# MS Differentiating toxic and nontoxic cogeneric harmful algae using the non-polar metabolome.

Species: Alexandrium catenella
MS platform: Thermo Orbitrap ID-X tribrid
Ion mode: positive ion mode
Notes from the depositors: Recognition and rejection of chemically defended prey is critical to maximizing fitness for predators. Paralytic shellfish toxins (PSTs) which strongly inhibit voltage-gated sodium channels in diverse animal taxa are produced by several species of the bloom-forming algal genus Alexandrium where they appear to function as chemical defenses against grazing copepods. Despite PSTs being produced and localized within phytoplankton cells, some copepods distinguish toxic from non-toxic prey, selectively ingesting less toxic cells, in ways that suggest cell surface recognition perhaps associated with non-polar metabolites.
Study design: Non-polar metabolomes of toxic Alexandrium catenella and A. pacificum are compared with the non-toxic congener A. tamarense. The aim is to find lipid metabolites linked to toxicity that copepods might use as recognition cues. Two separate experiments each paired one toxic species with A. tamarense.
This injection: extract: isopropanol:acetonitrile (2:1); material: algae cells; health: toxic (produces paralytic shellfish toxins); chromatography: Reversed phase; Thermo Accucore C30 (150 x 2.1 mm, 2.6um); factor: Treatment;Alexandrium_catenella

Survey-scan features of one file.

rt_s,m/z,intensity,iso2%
171,860.667,4.1e5,-
171,850.583,1.0e6,-
171,774.516,7.1e5,-
171,550.468,5.5e5,-
171,939.675,4.5e5,-
171,1180.630,3.7e5,-
172,868.651,1.7e6,15
172,988.663,1.4e6,23
172,574.468,8.4e5,-
172,762.552,7.0e5,-
172,609.487,5.8e5,-
172,600.483,4.9e5,-
172,817.557,4.5e5,-
172,1551.026,4.5e5,-
172,770.557,3.9e5,-
172,1745.080,3.8e6,66
172,1004.630,3.2e6,22
172,784.573,3.1e6,-
172,750.552,2.4e6,16
172,607.436,2.4e6,-
172,1568.053,2.3e6,61
172,333.242,1.7e6,-
172,769.489,8.8e5,-
172,1046.678,8.8e5,-
172,1585.080,8.4e5,51
172,940.651,7.3e5,-
172,1060.693,7.1e5,-
172,870.609,5.6e5,-
172,463.378,5.2e5,-
172,991.664,4.5e5,-
172,797.520,4.1e5,-
172,848.625,3.9e5,-
172,1935.665,3.8e5,-
173,1554.996,2.4e6,54
173,744.541,2.3e6,11
173,1559.952,1.9e6,65
173,635.467,8.4e5,-
173,1377.968,8.2e5,-
173,614.443,5.2e5,-
173,1760.623,4.9e5,-
173,827.542,4.1e5,-
173,930.540,3.9e5,-
173,642.437,3.8e5,-
173,1183.914,3.7e5,-
174,340.357,1.7e6,-
174,850.560,1.1e6,-
174,1750.035,8.1e5,55
174,1002.596,7.5e5,-
174,856.594,6.8e5,30
174,676.491,5.5e5,-
174,772.615,4.9e5,-
174,898.662,4.8e5,-
174,732.562,4.3e5,-
174,841.644,4.2e5,-
174,807.445,3.7e5,-
174,905.574,1.1e6,-
174,988.599,7.3e5,-
174,802.583,7.0e5,-
174,938.672,5.3e5,-
174,1940.119,4.7e5,75
174,848.588,4.2e5,-
174,754.604,3.8e5,-
174,279.159,3.6e5,-
175,880.651,3.6e6,12
175,437.483,3.1e6,-
175,824.523,2.4e6,17
175,776.567,1.9e6,-
175,789.571,1.0e6,-
175,878.635,6.4e5,-
175,902.614,4.4e5,-
175,983.574,4.1e5,-
175,974.649,3.8e5,-
175,975.667,3.7e5,-
175,1000.599,1.4e6,-
175,830.578,9.4e5,-
176,436.342,1.2e6,-
176,958.698,3.6e5,-
176,772.573,1.3e6,14
176,416.373,1.0e6,-
176,952.687,7.0e5,-
176,728.589,4.3e5,-
176,936.656,4.0e5,-
177,759.661,1.2e6,-
177,875.636,9.8e5,11
177,952.599,7.3e5,24
177,785.448,5.2e5,-
177,932.601,4.0e5,-
177,492.405,3.6e5,-
177,413.421,9.1e5,-
177,796.615,9.0e5,12
177,506.442,7.0e5,-
178,391.366,1.8e6,-
178,414.442,9.6e5,-
178,710.578,8.7e5,-
178,759.743,6.9e5,-
178,726.552,6.5e5,-
178,442.473,5.6e5,-
178,413.266,4.7e5,-
178,437.345,3.8e5,-
179,871.620,8.3e5,28
